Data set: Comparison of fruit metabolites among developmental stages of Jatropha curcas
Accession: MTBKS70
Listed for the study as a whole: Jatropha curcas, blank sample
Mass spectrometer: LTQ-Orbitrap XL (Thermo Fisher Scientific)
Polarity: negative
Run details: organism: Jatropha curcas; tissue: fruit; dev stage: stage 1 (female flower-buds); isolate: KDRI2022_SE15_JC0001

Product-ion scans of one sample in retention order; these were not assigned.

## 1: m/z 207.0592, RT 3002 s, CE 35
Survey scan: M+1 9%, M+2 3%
|m/e|Height|
|---:|---:|
|74.036|37|
|173.145|100|
|189.083|8|

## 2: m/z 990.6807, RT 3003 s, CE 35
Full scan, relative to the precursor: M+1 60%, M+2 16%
|m/e|Height|
|---:|---:|
|630.389|27|
|649.304|48|
|659.483|40|
|704.490|25|
|730.027|17|
|762.262|21|
|800.920|19|
|828.921|36|
|870.671|27|
|946.569|27|
|951.567|38|
|970.126|100|
|972.170|49|

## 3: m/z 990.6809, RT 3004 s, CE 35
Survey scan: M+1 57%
|m/e|Height|
|---:|---:|
|696.633|33|
|759.730|68|
|845.607|18|
|954.264|18|
|955.031|26|
|970.788|29|
|972.080|100|

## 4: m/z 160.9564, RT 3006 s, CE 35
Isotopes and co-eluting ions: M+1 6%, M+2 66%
|m/e|Height|
|---:|---:|
|125.056|100|

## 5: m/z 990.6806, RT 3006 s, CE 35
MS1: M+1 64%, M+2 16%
|m/e|Height|
|---:|---:|
|582.810|20|
|621.210|14|
|681.848|18|
|707.024|20|
|759.787|31|
|766.418|61|
|860.024|25|
|893.636|18|
|935.791|23|
|951.727|21|
|971.916|100|
|972.625|34|
|973.539|22|

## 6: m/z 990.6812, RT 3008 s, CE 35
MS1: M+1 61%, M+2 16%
|m/e|Height|
|---:|---:|
|478.426|24|
|490.660|20|
|651.813|17|
|660.686|10|
|705.877|15|
|759.838|20|
|805.650|15|
|839.946|20|
|894.621|33|
|913.302|21|
|923.515|20|
|961.394|28|
|971.911|100|
|972.752|95|
|974.440|20|

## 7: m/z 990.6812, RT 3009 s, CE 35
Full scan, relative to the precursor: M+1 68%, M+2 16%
|m/e|Height|
|---:|---:|
|516.056|14|
|660.276|22|
|705.000|100|
|706.490|20|
|800.437|27|
|859.803|64|
|877.567|35|
|971.722|92|
|972.408|18|

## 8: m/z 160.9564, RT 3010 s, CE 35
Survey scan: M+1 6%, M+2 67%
|m/e|Height|
|---:|---:|
|125.013|100|

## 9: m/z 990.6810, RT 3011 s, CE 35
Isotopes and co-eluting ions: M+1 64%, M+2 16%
|m/e|Height|
|---:|---:|
|441.990|55|
|451.363|15|
|572.445|14|
|657.779|44|
|705.694|32|
|739.900|19|
|877.447|14|
|928.440|36|
|951.933|12|
|954.638|31|
|970.682|27|
|971.870|100|

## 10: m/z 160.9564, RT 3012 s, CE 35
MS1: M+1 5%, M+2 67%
|m/e|Height|
|---:|---:|
|124.955|100|

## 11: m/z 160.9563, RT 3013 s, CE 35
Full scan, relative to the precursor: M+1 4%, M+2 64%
|m/e|Height|
|---:|---:|
|125.059|100|

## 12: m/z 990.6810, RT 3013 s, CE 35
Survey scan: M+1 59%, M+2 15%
|m/e|Height|
|---:|---:|
|397.969|100|
|740.069|58|
|779.574|52|
|806.154|69|
|894.742|55|
|971.843|41|
|972.583|87|
